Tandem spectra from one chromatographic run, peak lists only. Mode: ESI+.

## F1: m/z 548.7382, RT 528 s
{"m_z": [83.0838, 97.0957, 112.0743, 115.0739, 117.0894, 137.1011, 146.1129, 159.1398, 162.9120, 171.1027, 171.1378, 173.1069, 175.1314, 176.1370, 199.1759, 204.1497, 211.2148, 215.1215, 227.1988, 228.1988, 233.1747, 255.2331, 262.1964, 282.2775, 291.2233, 311.2934, 349.2726, 412.9673], "I": [7, 6, 9, 17, 85, 10, 27, 18, 6, 7, 20, 7, 100, 7, 19, 12, 9, 8, 11, 7, 14, 20, 9, 6, 24, 18, 11, 8]}

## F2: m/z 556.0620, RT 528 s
{"m_z": [81.0673, 87.0346, 88.0481, 95.0815, 101.0944, 117.0888, 146.1080, 166.1277, 175.1349, 186.1274, 204.1568, 215.1429, 227.1950, 228.1938, 235.1627, 244.1609, 245.1687, 271.1597, 302.2061, 331.2077, 371.2220, 372.2131, 389.2570, 513.4061, 553.4086, 553.4949, 553.8396, 554.4118], "I": [4, 3, 5, 3, 6, 18, 4, 3, 5, 10, 4, 7, 8, 4, 4, 3, 4, 4, 4, 4, 4, 3, 5, 4, 100, 4, 4, 42]}

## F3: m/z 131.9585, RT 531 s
{"m_z": [86.0972, 121.9649, 131.9616], "I": [13, 100, 20]}

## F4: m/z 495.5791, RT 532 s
{"m_z": [80.9698, 98.9824, 116.9972, 157.0859, 157.1220, 177.1149, 183.1697, 183.9952, 199.9947, 226.0250, 244.0322, 255.2325, 267.1701, 269.1735, 270.3240, 287.7849, 309.1061, 328.1688, 340.6824, 361.7406, 363.1886, 421.2827, 433.3388, 435.3566, 436.3615, 457.3386, 493.5516, 495.5752], "I": [3, 55, 5, 3, 3, 5, 3, 2, 3, 5, 3, 8, 21, 4, 4, 3, 3, 3, 4, 4, 4, 5, 3, 20, 6, 5, 9, 100]}

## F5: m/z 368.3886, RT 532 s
{"m_z": [83.0844, 167.0523, 183.1827, 208.1318, 219.2122, 256.2661, 278.9732, 331.3295, 349.3260, 350.3234, 366.3737, 368.3913], "I": [5, 7, 13, 5, 5, 5, 5, 4, 5, 5, 14, 100]}

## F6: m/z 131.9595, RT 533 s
{"m_z": [86.0928, 121.9645, 131.9600], "I": [12, 100, 45]}

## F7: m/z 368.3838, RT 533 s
{"m_z": [85.1006, 111.0792, 111.1183, 123.1131, 124.0724, 128.1017, 144.1377, 145.0900, 184.1740, 185.1993, 200.1959, 287.1148, 349.3464, 350.3309, 366.3698, 368.3882], "I": [8, 6, 9, 7, 9, 8, 17, 10, 9, 8, 7, 8, 5, 5, 20, 100]}

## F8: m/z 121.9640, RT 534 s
{"m_z": [103.9575, 121.9657], "I": [6, 100]}

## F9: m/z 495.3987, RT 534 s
{"m_z": [98.9826, 103.0357, 133.0843, 190.8666, 227.1948, 267.1657, 268.1745, 270.3174, 311.2949, 435.3469, 436.3653, 440.4229, 457.3395, 458.3292, 476.9330, 492.3508, 492.5779, 493.3920, 493.5403, 493.6704], "I": [100, 13, 10, 8, 10, 46, 7, 10, 10, 14, 23, 7, 11, 8, 9, 10, 25, 9, 14, 8]}

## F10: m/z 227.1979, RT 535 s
{"m_z": [83.0877, 178.1187, 188.2091, 227.2007], "I": [10, 8, 5, 100]}

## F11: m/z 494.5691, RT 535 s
{"m_z": [98.8979, 98.9831, 116.9941, 199.1713, 203.1256, 231.0735, 235.2050, 255.2278, 267.1689, 283.1741, 342.3496, 397.0732, 435.3544, 435.4383, 435.4527, 436.3620, 457.3494, 459.8070, 477.4633, 479.8248, 489.4895, 491.3097, 491.5318, 492.4652, 492.4968, 492.5557, 492.5951, 494.5657], "I": [2, 30, 2, 3, 2, 2, 1, 2, 3, 2, 2, 2, 4, 1, 2, 2, 2, 1, 1, 2, 2, 2, 2, 2, 1, 1, 3, 100]}

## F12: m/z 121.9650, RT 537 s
{"m_z": [104.0479, 121.9651], "I": [10, 100]}

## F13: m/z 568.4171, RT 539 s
{"m_z": [87.0429, 99.0788, 101.0952, 108.0849, 115.0737, 117.0901, 118.0924, 137.1051, 146.1113, 175.1323, 176.1358, 204.1550, 227.2008, 233.1729, 255.2303, 281.2935, 282.2797, 283.2627, 291.2145, 299.3033, 300.3031, 309.3239, 310.3095, 311.2908, 327.3357, 349.2562, 565.5662, 566.5695], "I": [5, 5, 6, 15, 11, 100, 10, 4, 21, 84, 10, 10, 6, 42, 5, 9, 12, 7, 12, 9, 4, 5, 15, 4, 10, 4, 95, 49]}

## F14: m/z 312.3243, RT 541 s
{"m_z": [99.1183, 113.1273, 133.9575, 137.0946, 184.8972, 207.1732, 230.1740, 270.2749, 293.2176, 310.2033, 310.3080, 312.3212], "I": [12, 7, 7, 7, 10, 5, 5, 5, 5, 5, 5, 100]}

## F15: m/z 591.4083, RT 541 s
{"m_z": [89.0590, 117.0906, 157.0977, 175.1316, 186.1266, 191.1269, 227.2013, 228.0527, 229.2082, 233.1724, 255.2334, 256.9517, 271.2397, 310.3091, 311.2926, 337.3233, 339.3318, 355.2507, 412.2787, 531.3071, 548.6808, 554.3813, 588.3882, 588.5615, 589.3476, 589.3906, 589.4279, 591.4071], "I": [11, 12, 8, 10, 16, 10, 100, 10, 13, 9, 58, 10, 10, 56, 14, 9, 11, 10, 9, 8, 12, 10, 11, 14, 12, 16, 21, 9]}

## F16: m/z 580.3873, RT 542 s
{"m_z": [81.0304, 99.0818, 117.0922, 131.0710, 175.1317, 199.1732, 224.9269, 227.1996, 228.2010, 244.1680, 255.2300, 256.2349, 279.2789, 280.2632, 282.2785, 283.2905, 296.2558, 313.1985, 316.3103, 324.2901, 357.1933, 377.2137, 401.4129, 526.3627, 563.5378, 577.9140, 578.4145, 580.3896], "I": [9, 7, 13, 4, 8, 5, 3, 41, 12, 5, 38, 5, 6, 9, 11, 8, 5, 5, 5, 9, 3, 4, 4, 4, 7, 12, 8, 100]}

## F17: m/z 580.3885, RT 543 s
{"m_z": [85.1002, 101.0576, 117.0833, 156.1350, 170.1536, 185.1116, 198.9094, 215.1465, 227.2013, 233.1744, 244.1675, 247.8387, 255.2275, 256.2322, 280.2631, 282.2836, 283.2798, 310.3121, 313.2810, 324.3006, 342.3178, 381.2488, 504.2028, 563.2795, 577.4126, 577.9118, 578.4061, 580.3898], "I": [3, 3, 3, 3, 3, 3, 3, 8, 16, 3, 4, 3, 9, 5, 4, 3, 3, 4, 3, 3, 5, 4, 3, 3, 5, 7, 4, 100]}

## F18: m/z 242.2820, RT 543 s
{"m_z": [85.1000, 97.8693, 161.0920, 166.1301, 231.8792, 238.8758, 242.2834], "I": [11, 1, 2, 2, 1, 1, 100]}

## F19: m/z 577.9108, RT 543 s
{"m_z": [81.0297, 101.0934, 117.0893, 118.0924, 157.1049, 157.1229, 175.1324, 177.1342, 186.0621, 186.1247, 211.2023, 215.1434, 227.1999, 233.1799, 255.2320, 256.2336, 282.2765, 299.3076, 323.2137, 324.2846, 325.3224, 332.2302, 333.1853, 426.3329, 575.3799, 575.4161, 576.3487, 577.9144], "I": [29, 13, 59, 14, 12, 11, 60, 10, 13, 59, 13, 25, 100, 17, 50, 27, 12, 12, 17, 15, 11, 12, 10, 12, 25, 19, 13, 27]}

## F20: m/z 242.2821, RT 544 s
{"m_z": [85.1002, 99.1140, 138.1316, 195.0576, 199.2174, 236.8833, 242.2840], "I": [12, 2, 2, 2, 2, 2, 100]}

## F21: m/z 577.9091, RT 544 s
{"m_z": [81.0301, 83.0840, 115.0662, 117.0899, 156.9281, 166.1250, 175.1278, 186.1208, 204.1572, 215.1230, 215.1426, 226.8785, 227.1982, 228.2030, 255.2308, 256.2414, 272.2351, 282.2804, 289.1644, 291.2762, 311.2962, 324.2844, 446.2778, 535.5361, 575.4192, 577.9041], "I": [30, 14, 13, 50, 12, 15, 28, 28, 12, 13, 19, 13, 100, 20, 95, 12, 12, 12, 17, 13, 12, 34, 13, 12, 25, 34]}

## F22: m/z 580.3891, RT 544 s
{"m_z": [81.0311, 117.0900, 175.1329, 186.1202, 199.1733, 215.1402, 227.2006, 228.1447, 228.2062, 233.1750, 244.1712, 255.2211, 256.2194, 258.1794, 267.1750, 282.2780, 283.2627, 296.2514, 299.2569, 301.2024, 371.2409, 389.2367, 421.3120, 577.3745, 577.9016, 578.3895, 578.4772, 580.3917], "I": [7, 2, 3, 2, 5, 4, 13, 2, 7, 4, 2, 4, 4, 2, 3, 7, 3, 3, 2, 2, 5, 2, 3, 3, 7, 5, 3, 100]}

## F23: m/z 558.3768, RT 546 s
{"m_z": [87.0425, 98.9812, 124.0839, 139.8361, 162.0899, 175.1272, 199.1692, 209.1884, 226.0968, 227.2036, 228.2006, 244.1662, 255.2326, 264.2659, 284.2648, 335.0581, 337.1613, 353.0630, 356.0862, 377.2187, 378.2265, 391.2088, 448.2751, 503.3303, 507.1695, 515.3333, 555.6486, 558.3764], "I": [16, 4, 15, 5, 3, 3, 3, 4, 5, 10, 7, 4, 8, 3, 3, 5, 3, 4, 3, 3, 3, 4, 3, 8, 3, 3, 3, 100]}

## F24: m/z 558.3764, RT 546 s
{"m_z": [85.0982, 87.0424, 95.0804, 124.0866, 125.0778, 171.1338, 203.1254, 233.1165, 255.2345, 258.1164, 261.1718, 267.2903, 278.1162, 302.2445, 349.1810, 389.0617, 391.2022, 436.0207, 503.3130, 515.3303, 519.2634, 539.4200, 555.3931, 555.4387, 555.4882, 556.3672, 556.4193, 558.3732], "I": [15, 24, 7, 34, 7, 6, 6, 6, 18, 5, 7, 6, 5, 7, 5, 8, 7, 5, 5, 8, 8, 5, 8, 13, 7, 22, 8, 100]}

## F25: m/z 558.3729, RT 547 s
{"m_z": [81.0683, 84.0534, 87.0451, 88.0479, 101.0939, 111.1128, 124.0870, 128.1138, 175.1310, 176.1479, 199.1637, 203.1235, 203.1859, 255.2348, 280.1806, 310.2972, 312.2962, 364.2132, 481.4196, 515.3153, 521.2572, 540.1850, 543.0034, 555.4232, 556.3658, 556.4011, 556.5377, 558.3710], "I": [7, 9, 13, 11, 9, 9, 34, 6, 7, 10, 6, 16, 7, 9, 10, 7, 6, 9, 6, 22, 7, 6, 10, 11, 11, 6, 6, 100]}

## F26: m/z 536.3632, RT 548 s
{"m_z": [89.0587, 109.1048, 175.1211, 198.8564, 198.9085, 199.1488, 199.9082, 225.0603, 227.2026, 254.2419, 255.2328, 281.2964, 282.2782, 283.2830, 283.3562, 285.0188, 299.2906, 300.2809, 300.3087, 312.3019, 343.2067, 350.0848, 451.7992, 459.2375, 477.3007, 487.3049, 533.3690, 536.3666], "I": [7, 10, 8, 5, 14, 16, 6, 5, 15, 8, 21, 12, 100, 23, 9, 5, 7, 6, 6, 7, 5, 5, 6, 5, 8, 5, 6, 44]}

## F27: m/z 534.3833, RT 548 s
{"m_z": [85.0997, 96.0917, 164.1526, 165.1675, 184.9337, 198.9094, 199.9108, 203.0685, 208.9055, 214.9287, 238.9736, 254.2771, 255.2289, 282.2755, 283.2775, 284.2779, 296.3069, 299.0635, 308.1165, 348.1960, 408.7816, 481.1776, 531.3046, 531.3494, 532.3160, 532.3544, 532.3990, 532.4512], "I": [17, 18, 15, 13, 27, 62, 21, 25, 20, 21, 13, 17, 17, 100, 25, 18, 20, 20, 19, 15, 15, 14, 40, 47, 26, 18, 66, 18]}

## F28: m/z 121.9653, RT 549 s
{"m_z": [98.9467, 121.9646], "I": [5, 100]}

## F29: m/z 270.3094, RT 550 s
{"m_z": [83.0862, 85.0990, 88.0742, 95.0869, 116.1034, 121.1005, 156.0080, 198.1111, 210.1840, 223.1259, 227.1629], "I": [53, 91, 100, 49, 64, 49, 49, 36, 42, 38, 44]}

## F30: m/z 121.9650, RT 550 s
{"m_z": [80.9388, 121.9646], "I": [5, 100]}

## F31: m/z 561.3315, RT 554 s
{"m_z": [87.8681, 98.9832, 127.1155, 132.1015, 171.1357, 175.1314, 177.0523, 227.1993, 228.2046, 229.2012, 255.2290, 281.2940, 282.2796, 283.2668, 284.2606, 291.2067, 299.3051, 309.3253, 310.2430, 310.3094, 311.3257, 327.3349, 457.2707, 479.3230, 515.3155, 558.3636, 559.3804, 561.3240], "I": [4, 3, 4, 3, 11, 6, 3, 23, 4, 3, 8, 8, 91, 11, 4, 2, 6, 5, 2, 100, 2, 5, 4, 3, 4, 3, 28, 39]}

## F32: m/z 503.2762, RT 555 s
{"m_z": [88.0446, 168.0834, 175.1283, 187.0355, 193.1602, 263.1756, 288.9387, 307.0376, 311.2988, 339.2101, 399.2375, 456.3346, 457.2828, 486.4488, 491.8048, 501.1456, 501.3130, 501.3514, 501.3896], "I": [49, 41, 38, 49, 66, 33, 26, 36, 36, 30, 33, 46, 38, 61, 44, 26, 44, 100, 74]}

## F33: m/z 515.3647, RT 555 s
{"m_z": [84.0439, 89.0571, 97.1000, 98.9838, 167.0668, 178.9641, 190.9043, 212.2063, 219.1724, 227.1991, 267.1748, 268.2487, 283.2684, 295.1615, 300.8106, 327.1941, 330.0624, 336.7902, 354.3199, 381.7910, 436.3672, 440.1989, 483.3480, 497.3826, 512.5104, 513.1996, 513.3885, 513.5044], "I": [87, 42, 35, 95, 28, 33, 34, 33, 30, 100, 23, 24, 57, 22, 29, 33, 27, 33, 38, 25, 25, 27, 32, 30, 47, 23, 33, 67]}

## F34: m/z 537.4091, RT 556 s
{"m_z": [76.0394, 81.0296, 87.0414, 101.0634, 151.1887, 171.1413, 203.1298, 208.0435, 225.0435, 255.2269, 264.2679, 265.7932, 281.3142, 282.2783, 283.2873, 284.2949, 287.1855, 291.9009, 299.3061, 318.7889, 324.9438, 360.3796, 433.1293, 489.8096, 520.5958, 522.4930, 535.8765, 537.4097], "I": [5, 3, 10, 3, 4, 5, 4, 7, 3, 4, 4, 4, 7, 29, 7, 7, 6, 4, 12, 3, 4, 3, 4, 6, 3, 5, 5, 100]}

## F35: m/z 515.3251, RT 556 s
{"m_z": [98.9841, 111.1065, 135.0756, 144.0783, 147.1081, 199.1765, 227.1999, 227.2302, 228.1984, 253.0392, 255.2243, 267.1778, 283.2561, 298.1917, 347.1736, 371.2457, 435.3524, 436.3096, 472.3708, 495.2325, 512.4911], "I": [15, 10, 11, 13, 7, 11, 100, 12, 12, 10, 15, 7, 17, 14, 13, 12, 18, 8, 10, 8, 10]}

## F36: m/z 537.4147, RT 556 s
{"m_z": [87.0396, 101.0723, 121.0964, 161.1241, 189.1319, 198.9112, 233.7666, 255.2315, 256.1301, 256.2328, 281.3003, 282.2807, 283.2695, 319.2170, 331.0812, 379.3056, 384.3664, 404.3714, 422.1741, 453.7917, 479.3807, 493.3735, 499.2769, 500.1335, 535.3154, 535.3644, 535.4025, 537.4119], "I": [2, 2, 2, 2, 2, 4, 2, 2, 2, 3, 3, 29, 4, 2, 2, 2, 2, 2, 2, 2, 2, 2, 2, 2, 3, 2, 2, 100]}

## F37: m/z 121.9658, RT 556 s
{"m_z": [80.9399, 82.9425, 121.9648], "I": [6, 4, 100]}

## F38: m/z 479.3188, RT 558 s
{"m_z": [93.0723, 98.9834, 99.9892, 100.9975, 116.9929, 117.0885, 124.9346, 127.0806, 178.0925, 227.1928, 228.1962, 267.1729, 268.1796, 282.2802, 283.1650, 311.2892, 435.3531, 436.3741, 460.2485, 460.2803], "I": [3, 100, 4, 3, 4, 4, 3, 7, 4, 5, 5, 21, 5, 3, 3, 4, 10, 11, 4, 4]}

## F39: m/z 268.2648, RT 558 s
{"m_z": [88.0718, 98.9838, 109.0997, 180.0883, 191.0211, 223.2080, 226.2431], "I": [51, 100, 58, 35, 45, 40, 62]}

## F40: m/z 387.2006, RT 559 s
{"m_z": [135.0535, 149.1273, 204.1343, 219.1118, 256.0951, 256.2700, 285.1676, 341.1974, 355.0662, 385.1770, 385.2493, 385.2845, 387.1977], "I": [6, 4, 9, 6, 5, 8, 10, 14, 5, 9, 20, 15, 100]}

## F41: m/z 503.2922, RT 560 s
{"m_z": [87.0463, 188.9070, 245.1524, 387.7003, 411.2671, 457.2723, 499.3580, 501.3048, 501.3450], "I": [27, 21, 23, 23, 44, 100, 27, 37, 41]}

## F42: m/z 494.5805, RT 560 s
{"m_z": [87.0474, 98.9804, 99.0824, 157.0826, 227.1985, 228.0609, 267.1714, 317.6905, 353.3373, 366.3258, 369.3517, 431.3858, 435.3669, 489.3488, 491.4075, 492.5454], "I": [13, 100, 9, 13, 12, 12, 64, 21, 13, 18, 10, 10, 32, 10, 11, 17]}

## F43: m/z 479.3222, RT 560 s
{"m_z": [87.0446, 98.9826, 100.9879, 113.1269, 118.0955, 142.9376, 169.2005, 226.2164, 256.2936, 267.1708, 268.1833, 270.3201, 284.7914, 309.1118, 315.0066, 418.0881, 435.1977, 435.3582, 436.2585, 441.2768, 476.8024, 479.3161], "I": [7, 100, 12, 11, 10, 11, 11, 7, 5, 17, 6, 6, 9, 8, 6, 5, 7, 20, 6, 15, 11, 34]}

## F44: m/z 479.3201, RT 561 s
{"m_z": [98.9828, 116.9946, 259.1045, 267.1745, 269.1722, 311.1370, 312.2912, 332.8078, 435.3636, 436.3609, 463.2622, 477.3159, 479.3235], "I": [100, 9, 14, 31, 8, 7, 7, 7, 17, 19, 6, 7, 54]}

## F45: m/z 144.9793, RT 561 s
{"m_z": [103.9548, 121.9652, 123.9633, 131.9604, 132.9579, 133.9598, 144.9809], "I": [2, 100, 3, 52, 1, 1, 27]}

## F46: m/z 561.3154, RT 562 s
{"m_z": [108.0821, 118.0842, 124.0873, 126.0332, 220.8841, 226.1036, 233.1792, 281.2911, 282.2773, 283.2551, 299.3053, 310.3093, 310.7897, 311.2879, 323.1017, 327.3449, 363.1696, 373.1426, 413.2871, 424.9579, 515.3111, 526.4506, 558.4647, 559.3240, 559.3826, 559.5038, 559.5856, 561.3198], "I": [6, 6, 9, 5, 6, 6, 6, 4, 69, 5, 10, 42, 4, 4, 5, 6, 4, 7, 5, 4, 14, 5, 4, 7, 100, 8, 4, 71]}

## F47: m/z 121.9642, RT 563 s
{"m_z": [108.9469, 121.9647], "I": [3, 100]}

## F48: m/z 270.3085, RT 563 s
{"m_z": [97.0983, 113.1293, 217.1562, 227.1437], "I": [65, 100, 47, 94]}

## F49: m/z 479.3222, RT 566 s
{"m_z": [87.0462, 98.9827, 99.0088, 124.9372, 133.0990, 142.9454, 169.1069, 171.1158, 175.0285, 226.2097, 228.2082, 255.2787, 267.1752, 268.1688, 306.1819, 310.0251, 421.2927, 423.7317, 432.3561, 432.3891, 435.3537, 436.3604, 437.3779, 458.0828, 476.4040, 477.3096, 477.3971, 479.3237], "I": [5, 100, 7, 14, 4, 11, 8, 7, 5, 4, 9, 5, 29, 6, 4, 5, 6, 4, 7, 4, 11, 5, 8, 7, 5, 9, 4, 71]}

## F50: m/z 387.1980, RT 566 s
{"m_z": [95.0796, 162.9632, 180.8703, 223.0615, 295.1787, 299.1397, 325.0397, 341.1924, 372.2345, 385.2465, 385.2807, 385.3396, 387.1986], "I": [8, 5, 6, 4, 6, 7, 6, 16, 4, 13, 6, 5, 100]}

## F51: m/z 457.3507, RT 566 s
{"m_z": [97.1004, 117.0899, 133.0894, 159.1151, 164.0647, 190.8981, 227.8807, 231.2053, 265.1637, 271.3147, 296.0904, 355.2390, 438.3871, 455.3330], "I": [42, 58, 46, 56, 36, 52, 34, 62, 48, 100, 52, 32, 34, 72]}

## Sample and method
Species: Homo sapiens
Instrument: maXis impact HD
Study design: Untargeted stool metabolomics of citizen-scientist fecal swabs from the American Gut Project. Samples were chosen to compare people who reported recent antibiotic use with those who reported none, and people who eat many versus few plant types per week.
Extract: 90% ethanol-water
Method: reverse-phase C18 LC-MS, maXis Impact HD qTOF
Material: stool (fecal swab)
Project: American Gut Phase 1 - Metabolomics
